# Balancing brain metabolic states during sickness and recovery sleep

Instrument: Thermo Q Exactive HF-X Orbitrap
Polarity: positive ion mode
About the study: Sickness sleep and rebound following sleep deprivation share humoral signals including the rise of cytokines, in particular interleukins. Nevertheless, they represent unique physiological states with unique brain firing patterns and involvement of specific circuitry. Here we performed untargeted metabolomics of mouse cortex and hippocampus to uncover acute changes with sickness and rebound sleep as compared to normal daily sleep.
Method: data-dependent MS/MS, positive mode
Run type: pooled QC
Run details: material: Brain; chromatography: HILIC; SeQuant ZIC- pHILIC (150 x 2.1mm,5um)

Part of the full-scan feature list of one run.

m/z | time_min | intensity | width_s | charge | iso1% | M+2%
176.9900 | 15.05 | 5.8e5 | 4 | - | - | -
98.9841 | 15.08 | 1.4e6 | 11 | - | - | -
176.9671 | 15.08 | 8.1e5 | 24 | - | - | -
176.9910 | 15.09 | 5.2e5 | 5 | - | - | -
72.0807 | 15.11 | 2.4e6 | 6 | - | - | -
212.0986 | 15.12 | 7.3e5 | 4 | - | - | -
194.0009 | 15.12 | 5.7e5 | 4 | - | - | -
352.9482 | 15.13 | 3.9e5 | 20 | - | - | -
212.1009 | 15.13 | 3.5e5 | 4 | - | - | -
114.0662 | 15.15 | 4.5e6 | 9 | - | - | -
257.1525 | 15.16 | 1.4e6 | 75 | - | - | -
74.0963 | 15.18 | 3.2e6 | 8 | - | - | -
87.0916 | 15.19 | 2.0e6 | 8 | - | - | -
72.0807 | 15.20 | 2.6e6 | 12 | - | - | -
176.9898 | 15.22 | 6.3e5 | 16 | - | - | -
194.0844 | 15.25 | 4.3e6 | 19 | - | - | -
182.1651 | 15.25 | 2.7e6 | 26 | - | - | -
114.0661 | 15.26 | 4.5e6 | 10 | - | - | -
98.9841 | 15.26 | 1.2e6 | 10 | - | - | -
176.9667 | 15.26 | 7.8e5 | 22 | - | - | -
176.9768 | 15.26 | 5.0e5 | 12 | - | - | -
139.1117 | 15.26 | 4.7e5 | 61 | - | - | -
212.0893 | 15.26 | 3.7e5 | 24 | - | - | -
176.9513 | 15.31 | 6.1e5 | 17 | - | - | -
124.0967 | 15.32 | 2.4e6 | 7 | - | - | -
86.0599 | 15.32 | 1.3e6 | 7 | - | - | -
182.1650 | 15.33 | 3.0e6 | 3 | - | - | -
87.0916 | 15.33 | 2.1e6 | 7 | - | - | -
212.1003 | 15.33 | 3.7e5 | 19 | - | - | -
149.0233 | 15.35 | 6.9e6 | 6 | - | - | -
176.9526 | 15.35 | 6.5e5 | 13 | - | - | -
194.0014 | 15.35 | 5.8e5 | 18 | - | - | -
74.0963 | 15.36 | 3.5e6 | 9 | - | - | -
96.0807 | 15.36 | 1.4e6 | 95 | - | - | -
118.0861 | 15.38 | 7.3e6 | 21 | - | - | -
217.9976 | 15.38 | 5.4e6 | 22 | - | - | -
194.0844 | 15.38 | 4.3e6 | 4 | - | - | -
72.0807 | 15.38 | 3.3e6 | 9 | - | - | -
211.0487 | 15.38 | 4.8e5 | 57 | - | - | -
114.0661 | 15.41 | 4.4e6 | 5 | - | - | -
